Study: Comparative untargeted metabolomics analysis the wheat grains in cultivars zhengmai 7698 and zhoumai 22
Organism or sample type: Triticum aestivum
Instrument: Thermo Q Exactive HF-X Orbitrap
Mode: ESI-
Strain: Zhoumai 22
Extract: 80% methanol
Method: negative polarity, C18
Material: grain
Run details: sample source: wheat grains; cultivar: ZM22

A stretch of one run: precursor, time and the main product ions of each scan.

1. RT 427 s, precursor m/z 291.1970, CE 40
strong (>30%): 291.201
medium (5-30%): 112.984 154.974 187.001 202.994 204.990 218.063 223.002 250.994 271.006
weak (<5%): 86.986 116.996 146.962 154.995 161.893 166.993 174.957 199.004 230.988 240.992 247.208 273.189

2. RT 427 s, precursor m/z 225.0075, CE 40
strong (>30%): 204.992 208.976 225.008
medium (5-30%): 74.990 89.023 156.991 157.013 176.999 179.057 205.011
weak (<5%): 130.993 150.990 185.004 208.955

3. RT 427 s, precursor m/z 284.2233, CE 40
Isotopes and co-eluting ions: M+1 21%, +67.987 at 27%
strong (>30%): 223.206 284.224
medium (5-30%): 267.197
weak (<5%): 63.012 148.957 221.751 249.019 266.216

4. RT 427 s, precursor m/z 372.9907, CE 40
strong (>30%): 146.960 174.956 213.939 213.965 266.987 300.985 304.914 332.999 352.994 357.016
medium (5-30%): 68.048 118.966 183.177 208.978 216.991 225.010 228.991 248.999 264.993 269.005 292.988 304.986 310.302 312.996 327.153 340.757 345.164

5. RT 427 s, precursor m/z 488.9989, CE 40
strong (>30%): 148.956 214.208 214.234 284.936 300.998 488.999
medium (5-30%): 216.946 279.817 314.990 352.925 368.993 383.988 388.991 409.000 428.996 449.007 469.006

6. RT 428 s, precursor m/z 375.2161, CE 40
strong (>30%): 102.956 214.208 375.218
medium (5-30%): 96.959 112.985 170.945 238.931 240.990 263.239 300.977 307.193 314.983 331.228 334.990 354.990
weak (<5%): 268.986 274.992 289.181 306.921 326.990 329.177 347.224 359.014

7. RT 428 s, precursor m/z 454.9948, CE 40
strong (>30%): 112.985 213.953 213.978 300.984 387.260 414.996 435.007
medium (5-30%): 98.128 114.990 248.964 290.989 326.990 328.988 354.984 374.994 394.995

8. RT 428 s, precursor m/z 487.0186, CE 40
strong (>30%): 213.953 213.990 300.990 446.999
medium (5-30%): 57.034 72.069 112.986 118.966 146.962 175.823 213.913 214.026 302.989 386.994 406.995 426.997 443.323 456.836 466.998

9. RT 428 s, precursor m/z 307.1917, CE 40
strong (>30%): 102.956 307.192
medium (5-30%): 96.960 112.984 170.943 237.112 266.991 286.998
weak (<5%): 289.185

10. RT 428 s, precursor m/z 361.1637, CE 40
strong (>30%): 89.023 157.011 293.176 300.994 315.158 340.992
medium (5-30%): 112.985 225.001 244.985 247.172 249.189 252.993 264.991 266.990 272.998 275.170 280.986 290.989 321.002 361.164

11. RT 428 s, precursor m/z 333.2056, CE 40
strong (>30%): 333.206
medium (5-30%): 87.044 96.960 112.984 139.113 178.994 193.084 216.991 233.116 244.987 252.991 264.993 265.147 266.986 272.999 292.991 297.190 300.990 312.997 315.201
weak (<5%): 116.995 125.070 205.084 229.011 277.144 304.987

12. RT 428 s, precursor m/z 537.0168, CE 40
strong (>30%): 112.985 213.763
medium (5-30%): 78.958 94.048 97.916 152.997 213.789 261.112 271.892 301.004 463.479 477.001 491.277 517.015 537.012

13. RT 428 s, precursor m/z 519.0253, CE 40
strong (>30%): 110.976 178.949 178.965 192.099 293.215 294.212 300.972 301.011 479.010 499.004

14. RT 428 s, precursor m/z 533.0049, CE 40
strong (>30%): 98.066 152.997 213.756 213.787 266.085 300.969 301.008 433.007 465.312 493.006

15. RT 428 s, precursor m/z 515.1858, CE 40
strong (>30%): 146.960 174.955 242.944
medium (5-30%): 112.985 214.252 310.931 379.210
weak (<5%): 300.993

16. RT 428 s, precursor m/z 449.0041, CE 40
strong (>30%): 78.958 152.995 300.994 449.002
medium (5-30%): 62.020 96.969 112.985 146.962 174.957 176.958 180.991 244.948 302.990 313.241 328.988 340.991 381.229 388.990 408.998 428.659 428.994

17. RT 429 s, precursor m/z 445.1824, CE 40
strong (>30%): 104.953 112.985 213.978 425.004
medium (5-30%): 51.059 82.902 110.976 240.933 301.008 308.920 324.997 331.191 338.995 339.047 364.985 376.994 377.200 384.999 404.993

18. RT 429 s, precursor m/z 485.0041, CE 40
strong (>30%): 213.814 300.995 485.005
medium (5-30%): 75.948 124.913 180.917 212.857 213.788 292.895 360.988 376.992 404.985 423.318 424.989 444.997 464.995

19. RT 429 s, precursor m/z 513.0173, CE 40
strong (>30%): 104.954 112.986 214.227 214.253 300.996
medium (5-30%): 110.976 159.179 193.964 240.932 288.709 308.922 377.200 432.995 473.006 492.999

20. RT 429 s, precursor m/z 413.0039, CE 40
strong (>30%): 352.990 372.997 392.995 412.998
medium (5-30%): 50.937 54.009 71.000 240.991 276.993 300.983 301.041 306.984 324.996 331.918 332.996

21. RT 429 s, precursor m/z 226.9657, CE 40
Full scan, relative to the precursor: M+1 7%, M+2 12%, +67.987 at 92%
strong (>30%): 130.983 158.978
medium (5-30%): 86.993 102.988 114.988 140.996 142.992 163.000 178.992 181.073 206.987

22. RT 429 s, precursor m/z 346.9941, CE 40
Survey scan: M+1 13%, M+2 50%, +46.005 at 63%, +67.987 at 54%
strong (>30%): 214.168 346.992
medium (5-30%): 214.143 240.992 278.990 286.995 300.971 301.011 306.987 326.994
weak (<5%): 50.903 190.993 238.994 240.967 266.990 298.997

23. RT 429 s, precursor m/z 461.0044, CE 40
strong (>30%): 215.749 300.980 440.990 461.007
medium (5-30%): 116.996 125.122 314.992 333.000 352.987 358.832 380.988 400.991 420.998

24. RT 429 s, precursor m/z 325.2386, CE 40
strong (>30%): 304.990 325.243
medium (5-30%): 80.048 151.113 183.014 197.002 218.988 257.178 257.214 264.993 276.991 281.216 285.000 293.212 297.003 301.002 307.232
weak (<5%): 159.205

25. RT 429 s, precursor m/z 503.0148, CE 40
strong (>30%): 214.102
medium (5-30%): 68.065 239.872 300.966 301.006 443.012 483.006

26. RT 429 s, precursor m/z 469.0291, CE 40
strong (>30%): 112.985 214.258 300.998 388.991 408.997 428.988 449.001
medium (5-30%): 193.086 233.116 248.965 292.070 299.220 333.210 340.996 368.987

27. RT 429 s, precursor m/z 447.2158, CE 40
strong (>30%): 146.960 174.955 242.944
medium (5-30%): 78.958 112.985 152.995 214.056 225.007 310.931 311.223 379.209 447.217

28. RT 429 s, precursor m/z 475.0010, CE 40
strong (>30%): 214.037 214.074 300.979 475.004
medium (5-30%): 133.979 213.996 214.108 326.989 374.993 394.998 414.987 434.996 454.986

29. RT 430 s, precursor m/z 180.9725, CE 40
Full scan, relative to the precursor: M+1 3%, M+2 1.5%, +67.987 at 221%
strong (>30%): 112.985

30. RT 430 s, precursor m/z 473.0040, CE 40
strong (>30%): 213.767 301.002 432.997 453.004 472.997
medium (5-30%): 127.868 217.993 255.135 317.967 364.987 392.983

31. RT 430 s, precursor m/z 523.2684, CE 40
strong (>30%): 214.787 295.229 523.267
medium (5-30%): 78.958 112.985 114.990 116.995 152.995 195.141 223.793 248.963 250.969 277.221 300.983 326.987 450.066 482.998 503.008

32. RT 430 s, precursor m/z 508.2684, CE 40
strong (>30%): 78.958 213.809 213.849 293.213
medium (5-30%): 78.021 118.049 140.012 146.961 152.995 174.957 179.013 196.039 213.775 213.886 213.920 213.989 214.051 221.747 255.725 300.982 301.037 304.915 508.269

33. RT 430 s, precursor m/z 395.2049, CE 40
strong (>30%): 102.948 146.938 190.928 216.921 255.054 295.086 375.001
medium (5-30%): 54.906 118.055 139.113 216.895 227.062 265.080 267.093 281.072 300.998 314.989 326.992 328.985 334.996 349.173 354.997

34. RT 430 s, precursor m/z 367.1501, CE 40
strong (>30%): 299.163 367.153
medium (5-30%): 180.989 215.273 231.175 321.322 326.985 347.000
weak (<5%): 306.987

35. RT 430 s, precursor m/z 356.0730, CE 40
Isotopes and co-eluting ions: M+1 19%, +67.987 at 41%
strong (>30%): 288.086
medium (5-30%): 175.112 300.981 356.072

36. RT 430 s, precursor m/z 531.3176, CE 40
strong (>30%): 253.096 295.091 295.228 395.181
medium (5-30%): 64.918 102.948 112.985 140.145 146.940 174.957 190.930 195.141 218.051 227.062 255.058 265.081 270.056 285.319 301.004 422.996 463.166 471.003 491.016 531.323

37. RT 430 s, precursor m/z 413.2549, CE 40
strong (>30%): 214.028 214.054 299.168 300.997 352.992 372.999 392.996
medium (5-30%): 51.963 216.991 228.992 234.251 264.993 297.250 304.991 306.983 332.999 364.990 367.161

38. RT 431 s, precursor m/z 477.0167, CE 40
strong (>30%): 168.859 169.943 300.980 338.993 396.994 437.002 456.995
medium (5-30%): 178.119 230.257

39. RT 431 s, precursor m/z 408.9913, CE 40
strong (>30%): 152.997 245.084 252.992 300.999 302.990 322.997 340.985 348.999 368.985 388.997
medium (5-30%): 197.981 255.857 291.201 320.997 361.992

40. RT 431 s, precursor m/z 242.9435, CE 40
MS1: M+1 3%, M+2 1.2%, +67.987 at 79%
strong (>30%): 146.960 174.955
medium (5-30%): 118.965
weak (<5%): 214.265

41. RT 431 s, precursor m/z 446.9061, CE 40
strong (>30%): 146.960 174.955 242.943
medium (5-30%): 78.959 110.975 112.985 152.995 310.931 311.224 379.210
weak (<5%): 118.966 426.993

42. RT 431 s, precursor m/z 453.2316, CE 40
strong (>30%): 112.984 248.960
medium (5-30%): 96.959 180.972 453.232

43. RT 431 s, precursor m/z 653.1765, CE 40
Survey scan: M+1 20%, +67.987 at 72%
strong (>30%): 215.063 215.089 300.983
medium (5-30%): 112.985 198.169 296.306

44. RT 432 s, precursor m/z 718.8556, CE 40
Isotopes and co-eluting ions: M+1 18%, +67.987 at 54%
strong (>30%): 200.997 249.737 250.100 272.253 300.987 334.289 365.373 472.835

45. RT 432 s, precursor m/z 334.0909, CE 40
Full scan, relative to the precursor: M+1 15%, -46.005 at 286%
strong (>30%): 214.121 288.085
medium (5-30%): 61.988 129.975 175.114 204.105 214.147 266.103 300.993 316.203

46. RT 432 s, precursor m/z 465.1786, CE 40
strong (>30%): 397.191
medium (5-30%): 96.959 118.966 152.997 160.979 283.093 285.106 300.985 404.989 424.999 444.998
weak (<5%): 78.959 364.990 385.001 465.183

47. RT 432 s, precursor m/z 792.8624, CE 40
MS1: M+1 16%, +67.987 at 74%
strong (>30%): 56.080 73.923 101.953 156.121 238.823 300.996 389.468

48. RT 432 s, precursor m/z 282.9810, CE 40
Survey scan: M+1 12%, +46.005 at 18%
strong (>30%): 282.979
medium (5-30%): 216.989 254.986
weak (<5%): 92.995 97.036 116.995 128.996 166.993 194.989 202.994 214.995 223.002 242.990 262.994

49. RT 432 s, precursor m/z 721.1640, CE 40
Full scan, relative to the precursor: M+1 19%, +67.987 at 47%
strong (>30%): 301.002
medium (5-30%): 89.053 112.985 296.987 434.980 539.821 638.891 665.031 686.895

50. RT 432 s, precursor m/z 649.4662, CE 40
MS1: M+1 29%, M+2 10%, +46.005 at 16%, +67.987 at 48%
strong (>30%): 214.955 300.991 313.239 335.225
medium (5-30%): 79.894 83.924 99.081 129.092 155.056 183.140 214.980 339.289 352.106 649.468

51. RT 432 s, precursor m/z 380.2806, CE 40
strong (>30%): 312.226 380.286
medium (5-30%): 146.960 147.965 171.104 172.107 174.955 175.958 233.117 234.121 242.947 243.950 294.221 300.996 319.269 334.207 335.263 363.260
weak (<5%): 139.113 159.172 193.085 202.118 208.104 212.139 311.226 316.200 352.294 360.000
